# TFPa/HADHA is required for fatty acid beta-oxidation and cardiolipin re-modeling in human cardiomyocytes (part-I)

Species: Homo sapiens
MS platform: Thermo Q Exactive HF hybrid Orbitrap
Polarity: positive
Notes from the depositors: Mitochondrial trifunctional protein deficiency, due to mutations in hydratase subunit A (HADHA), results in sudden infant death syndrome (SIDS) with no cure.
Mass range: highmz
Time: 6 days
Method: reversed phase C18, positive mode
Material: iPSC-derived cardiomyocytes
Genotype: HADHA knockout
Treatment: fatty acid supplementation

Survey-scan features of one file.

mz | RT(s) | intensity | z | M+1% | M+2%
1608.7869 | 395 | 1.3e5 | - | - | -
1683.2915 | 395 | 1.2e5 | 1 | 51 | -
1610.3251 | 395 | 7.3e4 | - | - | -
1284.4935 | 395 | 4.9e4 | 2 | 195 | -
1299.9652 | 395 | 4.8e4 | 2 | 184 | -
1219.9426 | 395 | 4.4e4 | - | - | -
1224.9581 | 395 | 4.4e4 | - | - | -
1598.8300 | 395 | 4.2e4 | - | - | -
1215.9903 | 395 | 4.1e5 | 2 | 129 | -
1244.9672 | 395 | 1.6e5 | 2 | 138 | -
1707.3107 | 395 | 1.5e5 | 1 | 107 | -
1232.4485 | 395 | 1.4e5 | 2 | 105 | -
1654.2984 | 395 | 1.0e5 | - | - | -
1630.2199 | 395 | 9.9e4 | - | - | -
1480.2047 | 395 | 9.2e4 | 1 | 104 | 44
1255.9705 | 395 | 9.0e4 | - | - | -
1579.7648 | 395 | 8.5e4 | - | - | -
1203.4838 | 395 | 8.3e4 | 2 | 81 | -
1681.7782 | 395 | 7.8e4 | 2 | 273 | -
1261.9243 | 395 | 7.3e4 | 2 | 102 | -
1578.3121 | 395 | 6.6e4 | - | - | -
1286.9571 | 395 | 6.2e4 | 2 | 192 | -
1712.2573 | 395 | 5.6e4 | - | - | -
1677.2266 | 395 | 5.6e4 | - | - | -
1749.2005 | 395 | 5.0e4 | 1 | 78 | -
1660.7679 | 395 | 4.9e4 | 2 | 157 | -
1667.2978 | 395 | 4.9e4 | - | - | -
1664.2115 | 395 | 4.4e4 | - | - | -
1250.9872 | 395 | 4.3e4 | - | - | -
1675.2350 | 395 | 4.2e4 | - | - | -
1428.1744 | 396 | 5.4e4 | 1 | 97 | -
1454.1913 | 396 | 1.2e5 | 1 | 97 | 55
1614.2368 | 396 | 1.1e5 | - | - | -
1274.4440 | 396 | 6.8e4 | 2 | 145 | -
1228.4178 | 396 | 5.6e4 | 2 | 104 | -
1253.9342 | 396 | 4.5e4 | 2 | 115 | -
1233.7350 | 396 | 6.6e4 | - | - | -
1234.7383 | 397 | 4.6e4 | - | - | -
1237.7652 | 397 | 4.3e4 | 1 | 72 | -
1255.7170 | 398 | 4.3e4 | - | - | -
